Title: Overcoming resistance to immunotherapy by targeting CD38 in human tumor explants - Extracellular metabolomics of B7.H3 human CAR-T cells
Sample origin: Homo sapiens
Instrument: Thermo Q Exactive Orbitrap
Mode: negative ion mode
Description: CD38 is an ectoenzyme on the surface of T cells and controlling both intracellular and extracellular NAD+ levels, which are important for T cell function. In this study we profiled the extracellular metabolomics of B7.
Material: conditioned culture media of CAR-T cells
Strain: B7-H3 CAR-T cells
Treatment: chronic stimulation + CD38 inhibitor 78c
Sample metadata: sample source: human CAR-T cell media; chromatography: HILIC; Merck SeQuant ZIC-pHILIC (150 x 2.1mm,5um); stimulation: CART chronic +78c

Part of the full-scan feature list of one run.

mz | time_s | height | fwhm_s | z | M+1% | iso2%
270.888 | 887 | 3.3e5 | 55 | - | - | -
117.928 | 887 | 2.1e5 | 51 | - | - | -
302.927 | 888 | 1.5e5 | 198 | - | - | -
101.024 | 890 | 1.3e6 | 7 | - | - | -
96.969 | 891 | 7.4e5 | 176 | - | - | -
135.945 | 893 | 7.7e5 | 26 | - | - | -
149.009 | 893 | 2.7e5 | 12 | - | - | -
194.939 | 893 | 2.4e5 | 186 | - | - | -
117.036 | 893 | 1.8e5 | 7 | - | - | -
297.917 | 893 | 1.5e5 | 173 | - | - | -
196.910 | 894 | 1.9e5 | 64 | - | - | -
94.993 | 895 | 3.4e5 | 7 | - | - | -
128.035 | 900 | 1.4e6 | 15 | - | - | -
101.024 | 900 | 1.4e6 | 11 | - | - | -
96.977 | 900 | 5.8e5 | 21 | - | - | -
428.837 | 900 | 2.8e5 | 111 | - | - | -
358.880 | 900 | 2.4e5 | 162 | - | - | -
241.964 | 900 | 1.7e5 | 204 | - | - | -
258.920 | 901 | 8.3e5 | 178 | - | - | -
114.933 | 902 | 2.3e5 | 11 | - | - | -
299.062 | 912 | 2.5e5 | 21 | - | - | -
580.258 | 912 | 1.5e5 | 407 | - | - | -
128.035 | 913 | 1.3e6 | 13 | - | - | -
101.024 | 914 | 1.1e6 | 33 | - | - | -
337.898 | 915 | 2.1e5 | 119 | - | - | -
257.924 | 916 | 2.2e5 | 166 | - | - | -
184.000 | 916 | 2.0e5 | 14 | - | - | -
96.977 | 917 | 5.7e5 | 7 | - | - | -
94.993 | 917 | 4.0e5 | 26 | - | - | -
242.961 | 917 | 2.9e5 | 317 | - | - | -
244.534 | 919 | 4.4e5 | 15 | 2 | 22 | -
490.077 | 919 | 2.6e5 | 15 | 1 | 24 | -
414.875 | 921 | 3.0e5 | 114 | 1 | 31 | -
372.970 | 921 | 1.5e5 | 107 | - | - | -
396.865 | 923 | 3.5e5 | 106 | 1 | 27 | -
135.945 | 925 | 1.1e6 | 43 | - | - | -
174.947 | 925 | 2.6e5 | 83 | - | - | -
234.913 | 925 | 2.3e5 | 46 | - | - | -
280.902 | 925 | 1.8e5 | 181 | - | - | -
475.841 | 925 | 1.5e5 | 96 | - | - | -
238.891 | 926 | 1.5e6 | 19 | - | - | -
96.977 | 926 | 4.9e5 | 10 | - | - | -
260.873 | 926 | 3.4e5 | 19 | - | - | -
335.902 | 926 | 2.3e5 | 116 | - | - | -
158.925 | 926 | 2.0e5 | 18 | - | - | -
282.855 | 926 | 1.6e5 | 18 | - | - | -
294.993 | 926 | 1.5e5 | 100 | - | - | -
254.981 | 927 | 1.2e6 | 14 | 1 | 6 | 6
252.924 | 927 | 3.1e5 | 87 | - | - | -
406.902 | 929 | 1.3e6 | 137 | - | - | -
380.905 | 929 | 1.6e5 | 136 | - | - | -
336.898 | 931 | 8.3e5 | 132 | - | - | -
100.985 | 931 | 7.6e5 | 8 | - | - | -
485.878 | 931 | 1.7e5 | 119 | - | - | -
474.842 | 932 | 3.6e5 | 116 | - | - | -
562.857 | 933 | 2.5e5 | 125 | - | - | -
137.940 | 936 | 4.8e5 | 131 | - | - | -
100.985 | 938 | 8.5e5 | 15 | - | - | -
411.089 | 938 | 2.9e5 | 160 | - | - | -
164.984 | 938 | 2.1e5 | 328 | - | - | -
408.898 | 938 | 1.8e5 | 117 | - | - | -
259.920 | 938 | 1.6e5 | 173 | - | - | -
298.913 | 939 | 4.9e5 | 181 | - | - | -
170.997 | 939 | 3.4e5 | 170 | - | - | -
467.140 | 939 | 2.8e5 | 159 | - | - | -
398.873 | 939 | 1.4e5 | 167 | - | - | -
135.945 | 940 | 1.1e6 | 29 | - | - | -
94.993 | 940 | 4.4e5 | 17 | - | - | -
101.024 | 942 | 1.0e6 | 8 | - | - | -
484.879 | 944 | 6.2e5 | 133 | - | - | -
370.868 | 944 | 2.7e5 | 132 | - | - | -
101.024 | 946 | 1.1e6 | 8 | - | - | -
128.035 | 947 | 1.3e6 | 37 | - | - | -
328.925 | 948 | 6.1e5 | 181 | - | - | -
94.993 | 948 | 4.3e5 | 7 | - | - | -
128.035 | 957 | 1.3e6 | 18 | - | - | -
76.970 | 957 | 9.7e5 | 134 | - | - | -
100.985 | 957 | 8.4e5 | 7 | - | - | -
96.977 | 957 | 5.4e5 | 33 | - | - | -
276.931 | 957 | 4.6e5 | 193 | - | - | -
220.936 | 957 | 2.4e5 | 189 | - | - | -
101.024 | 958 | 1.0e6 | 26 | - | - | -
407.901 | 958 | 2.8e5 | 134 | - | - | -
100.985 | 971 | 8.8e5 | 19 | - | - | -
95.980 | 971 | 7.5e5 | 18 | - | - | -
94.993 | 971 | 4.7e5 | 19 | - | - | -
250.947 | 976 | 4.3e5 | 193 | - | - | -
314.886 | 985 | 2.7e5 | 182 | - | - | -
117.036 | 985 | 1.5e5 | 13 | - | - | -
100.985 | 987 | 8.8e5 | 11 | - | - | -
94.993 | 988 | 5.1e5 | 18 | - | - | -
270.007 | 990 | 2.6e5 | 19 | 1 | 15 | -
96.977 | 993 | 4.8e5 | 18 | - | - | -
100.985 | 994 | 9.6e5 | 12 | - | - | -
101.024 | 995 | 1.0e6 | 23 | - | - | -
128.035 | 996 | 1.3e6 | 10 | - | - | -
94.993 | 997 | 5.2e5 | 8 | - | - | -
96.977 | 1002 | 4.5e5 | 6 | - | - | -
128.035 | 1008 | 1.2e6 | 16 | - | - | -
96.977 | 1009 | 5.3e5 | 40 | - | - | -
320.895 | 1009 | 3.3e5 | 186 | - | - | -
101.024 | 1010 | 1.0e6 | 17 | - | - | -
94.993 | 1012 | 5.4e5 | 13 | - | - | -
94.993 | 1022 | 5.4e5 | 8 | - | - | -
360.888 | 1026 | 1.5e5 | 122 | 1 | 20 | -
101.024 | 1030 | 1.0e6 | 16 | - | - | -
116.928 | 1030 | 9.1e5 | 102 | - | - | -
354.878 | 1031 | 1.8e5 | 116 | - | - | -
128.035 | 1032 | 1.3e6 | 13 | - | - | -
172.970 | 1033 | 4.1e5 | 192 | - | - | -
235.953 | 1033 | 2.0e5 | 44 | - | - | -
313.930 | 1034 | 3.0e5 | 40 | - | - | -
154.959 | 1034 | 2.6e5 | 185 | - | - | -
118.009 | 1040 | 1.5e5 | 143 | - | - | -
254.918 | 1043 | 2.3e5 | 118 | - | - | -
116.959 | 1043 | 1.9e5 | 207 | - | - | -
116.928 | 1044 | 9.6e5 | 18 | - | - | -
376.860 | 1045 | 1.9e5 | 61 | - | - | -
94.993 | 1052 | 6.9e5 | 24 | - | - | -
456.833 | 1052 | 1.7e5 | 14 | - | - | -
391.868 | 1054 | 1.6e5 | 5 | - | - | -
620.784 | 1054 | 1.5e5 | 11 | - | - | -
96.977 | 1055 | 4.7e5 | 81 | - | - | -
726.748 | 1055 | 1.8e5 | 6 | - | - | -
673.768 | 1056 | 2.0e5 | 6 | - | - | -
693.763 | 1056 | 1.8e5 | 6 | 1 | 47 | -
194.952 | 1056 | 1.6e5 | 55 | - | - | -
204.913 | 1058 | 2.7e5 | 84 | - | - | -
180.958 | 1058 | 1.9e5 | 9 | - | - | -
178.934 | 1058 | 1.9e5 | 62 | - | - | -
754.420 | 1059 | 2.4e5 | 5 | - | - | -
838.726 | 1059 | 2.0e5 | 5 | - | - | -
134.985 | 1059 | 1.6e5 | 13 | - | - | -
200.957 | 1061 | 3.0e5 | 12 | - | - | -
355.872 | 1061 | 1.6e5 | 11 | - | - | -
130.087 | 1062 | 8.3e5 | 154 | - | - | -
417.861 | 1062 | 3.1e5 | 12 | - | - | -
100.989 | 1062 | 2.2e5 | 7 | - | - | -
122.972 | 1062 | 2.0e5 | 6 | - | - | -
160.061 | 1062 | 1.6e5 | 9 | - | - | -
266.928 | 1063 | 5.4e5 | 37 | - | - | -
439.862 | 1063 | 2.4e5 | 9 | - | - | -
101.024 | 1064 | 1.0e6 | 60 | - | - | -
180.926 | 1064 | 5.7e5 | 22 | - | - | -
162.937 | 1064 | 2.4e5 | 8 | - | - | -
306.921 | 1065 | 5.5e5 | 19 | - | - | -
350.869 | 1065 | 3.8e5 | 23 | - | - | -
141.981 | 1065 | 2.9e5 | 30 | - | - | -
171.960 | 1066 | 1.1e6 | 24 | - | - | -
314.917 | 1066 | 6.7e5 | 6 | - | - | -
254.927 | 1066 | 5.5e5 | 19 | - | - | -
315.901 | 1066 | 3.8e5 | 24 | - | - | -
590.814 | 1067 | 9.7e5 | 18 | - | - | -
420.863 | 1067 | 9.1e5 | 17 | - | - | -
648.117 | 1067 | 7.8e5 | 17 | - | - | -
898.708 | 1067 | 7.5e5 | 19 | - | - | -
323.904 | 1067 | 7.4e5 | 18 | - | - | -
527.328 | 1067 | 6.3e5 | 13 | - | - | -
384.875 | 1067 | 5.8e5 | 16 | - | - | -
352.861 | 1067 | 5.3e5 | 15 | - | - | -
896.039 | 1067 | 5.1e5 | 17 | - | - | -
187.959 | 1067 | 4.5e5 | 17 | - | - | -
168.961 | 1067 | 4.0e5 | 24 | - | - | -
180.970 | 1067 | 3.1e5 | 10 | - | - | -
707.771 | 1069 | 1.6e6 | 18 | - | - | -
845.226 | 1069 | 1.4e6 | 15 | 2 | 60 | -
601.804 | 1069 | 1.2e6 | 11 | - | - | -
335.397 | 1069 | 1.0e6 | 17 | - | - | -
838.394 | 1069 | 9.3e5 | 22 | - | - | -
454.351 | 1069 | 8.7e5 | 19 | 2 | 74 | -
873.715 | 1069 | 8.3e5 | 15 | - | - | -
468.854 | 1069 | 8.3e5 | 15 | - | - | -
417.860 | 1069 | 7.2e5 | 11 | - | - | -
286.890 | 1069 | 6.1e5 | 21 | - | - | -
271.937 | 1069 | 5.8e5 | 17 | - | - | -
719.096 | 1069 | 5.3e5 | 16 | - | - | -
684.109 | 1069 | 5.2e5 | 14 | - | - | -
944.358 | 1069 | 4.6e5 | 21 | 3 | 127 | -
85.752 | 1069 | 3.6e5 | 18 | - | - | -
732.762 | 1069 | 3.6e5 | 14 | - | - | -
163.015 | 1069 | 3.2e5 | 11 | - | - | -
168.973 | 1069 | 3.0e5 | 13 | - | - | -
91.740 | 1069 | 2.8e5 | 24 | - | - | -
878.211 | 1070 | 1.2e6 | 10 | - | - | -
362.890 | 1070 | 1.1e6 | 22 | - | - | -
296.918 | 1070 | 1.1e6 | 19 | - | - | -
378.885 | 1070 | 1.0e6 | 19 | - | - | -
123.971 | 1070 | 8.9e5 | 24 | - | - | -
82.975 | 1070 | 7.3e5 | 23 | - | - | -
895.704 | 1070 | 7.2e5 | 17 | - | - | -
825.060 | 1070 | 6.8e5 | 23 | 3 | 107 | -
449.859 | 1070 | 5.8e5 | 14 | - | - | -
392.854 | 1070 | 5.1e5 | 19 | - | - | -
185.975 | 1070 | 4.1e5 | 25 | - | - | -
103.411 | 1070 | 4.0e5 | 21 | - | - | -
860.717 | 1070 | 3.9e5 | 29 | - | - | -
760.755 | 1071 | 1.5e6 | 14 | - | - | -
754.419 | 1071 | 1.5e6 | 6 | - | - | -
124.001 | 1071 | 1.3e6 | 29 | - | - | -
256.926 | 1071 | 1.2e6 | 25 | - | - | -
